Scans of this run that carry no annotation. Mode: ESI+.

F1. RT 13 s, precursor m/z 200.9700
strong (>30%): 84.960 190.989
medium (5-30%): 84.081 102.970 134.999 153.009 162.994 172.978 191.990 200.973

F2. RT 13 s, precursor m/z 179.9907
strong (>30%): 156.975 174.985 179.991
medium (5-30%): 84.081 137.069 162.064 170.990
weak (<5%): 70.066 138.964 157.976

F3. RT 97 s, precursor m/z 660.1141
strong (>30%): 264.018 282.029 453.061
medium (5-30%): 238.040 246.008 283.032 454.067 471.071
weak (<5%): 256.049 263.990

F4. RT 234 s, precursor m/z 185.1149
strong (>30%): 185.115
medium (5-30%): 84.960 86.097
weak (<5%): 61.034 63.898 65.994 68.977 93.920 164.031

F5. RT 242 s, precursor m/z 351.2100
strong (>30%): 351.215
medium (5-30%): 86.097
weak (<5%): 120.082 122.892 283.876 312.209

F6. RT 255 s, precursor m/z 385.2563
strong (>30%): 385.257
medium (5-30%): 349.168 367.180
weak (<5%): 70.065 86.097 302.914 314.286 321.211 354.887

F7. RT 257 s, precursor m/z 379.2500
strong (>30%): 361.236 379.247
medium (5-30%): 362.241
weak (<5%): 70.065 72.026 72.081 86.097 93.070 266.957 361.282

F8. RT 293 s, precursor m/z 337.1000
strong (>30%): 51.050 191.001

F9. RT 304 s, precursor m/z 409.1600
strong (>30%): 409.163
weak (<5%): 118.011 156.143 233.106 257.141

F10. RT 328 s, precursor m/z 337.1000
strong (>30%): 211.151 259.273 331.110

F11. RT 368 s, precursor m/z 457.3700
strong (>30%): 154.942 172.953 190.963 439.192
medium (5-30%): 136.931 210.969 228.979
weak (<5%): 59.050 95.086 212.984

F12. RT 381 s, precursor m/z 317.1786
strong (>30%): 317.177
medium (5-30%): 53.935 55.055 56.965 57.070 82.979 263.097

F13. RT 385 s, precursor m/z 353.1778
strong (>30%): 333.151 335.167 353.178
medium (5-30%): 255.069 311.188 331.137 336.169
weak (<5%): 237.056 283.114 351.161

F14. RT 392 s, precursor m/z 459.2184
strong (>30%): 154.942 172.953 441.208 459.219
medium (5-30%): 136.931 190.963 210.968 228.979
weak (<5%): 192.958 212.984

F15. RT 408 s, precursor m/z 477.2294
strong (>30%): 154.942 172.952 210.968 228.979 477.229
medium (5-30%): 136.931 190.963 341.237 421.204 459.218

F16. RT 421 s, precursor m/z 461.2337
strong (>30%): 154.942 172.953 190.963 461.235
medium (5-30%): 136.931 210.969 228.979 443.227
weak (<5%): 195.171 313.760

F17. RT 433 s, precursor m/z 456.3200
strong (>30%): 321.277 456.322
medium (5-30%): 113.000 169.026
weak (<5%): 56.928 114.844 132.061 290.335 420.736

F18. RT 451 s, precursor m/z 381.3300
strong (>30%): 381.330
medium (5-30%): 113.964 129.048 145.043
weak (<5%): 90.948 131.974 294.909 336.160 363.321 365.299

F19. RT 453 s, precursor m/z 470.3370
strong (>30%): 321.277 470.338
weak (<5%): 213.090 322.281 366.395 376.324

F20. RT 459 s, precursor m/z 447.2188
strong (>30%): 186.968
medium (5-30%): 86.886 168.958 172.953 204.979 373.881 412.190 433.204 447.216
weak (<5%): 184.074

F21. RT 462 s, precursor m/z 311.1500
strong (>30%): 131.000 174.990 185.011 189.006 203.021
medium (5-30%): 143.000 157.016 170.995 181.052 199.027

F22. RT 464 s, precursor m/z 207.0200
strong (>30%): 115.964 133.975
medium (5-30%): 116.973 165.991 184.002
weak (<5%): 156.991 165.114 201.944 202.941

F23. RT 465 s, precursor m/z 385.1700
strong (>30%): 174.990 189.006 385.168
medium (5-30%): 140.985 169.017 170.996 185.011 203.021 205.017 211.027

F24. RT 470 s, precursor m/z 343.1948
strong (>30%): 343.195
medium (5-30%): 56.965 184.074 211.064 264.268
weak (<5%): 61.972 86.096 125.001

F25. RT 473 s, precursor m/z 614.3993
strong (>30%): 334.159
medium (5-30%): 55.935 90.948 165.971 275.073 277.089 278.096 295.099 332.143 335.165

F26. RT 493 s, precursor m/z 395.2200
strong (>30%): 116.972 158.995 173.011 174.990 177.006 189.006 313.167 331.178 349.189
medium (5-30%): 203.022

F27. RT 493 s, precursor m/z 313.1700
strong (>30%): 116.985 131.000 143.000 145.016 173.011 174.990 177.006 189.006 308.900
medium (5-30%): 158.995

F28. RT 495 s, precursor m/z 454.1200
strong (>30%): 62.982 129.993 153.992 156.964 272.936 286.951 300.968 312.159 421.210 422.215

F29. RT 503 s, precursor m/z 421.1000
strong (>30%): 123.044
medium (5-30%): 57.935 74.938 119.956 153.992 169.017 254.927 389.304

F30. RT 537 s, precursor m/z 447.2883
strong (>30%): 184.073 187.037
medium (5-30%): 114.091 117.019 447.287

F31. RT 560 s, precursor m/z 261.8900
strong (>30%): 58.066 80.073

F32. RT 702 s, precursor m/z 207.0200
strong (>30%): 115.964 133.975
medium (5-30%): 116.972 124.087 148.086 165.114 165.991 166.098 184.002
weak (<5%): 156.991

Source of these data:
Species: Mus musculus
MS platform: Q Exactive
Study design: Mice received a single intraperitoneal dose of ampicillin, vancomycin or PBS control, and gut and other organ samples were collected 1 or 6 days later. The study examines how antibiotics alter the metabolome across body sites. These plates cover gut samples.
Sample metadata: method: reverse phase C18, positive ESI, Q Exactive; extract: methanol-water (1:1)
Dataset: ABX 3D Mouse Plates 1-16
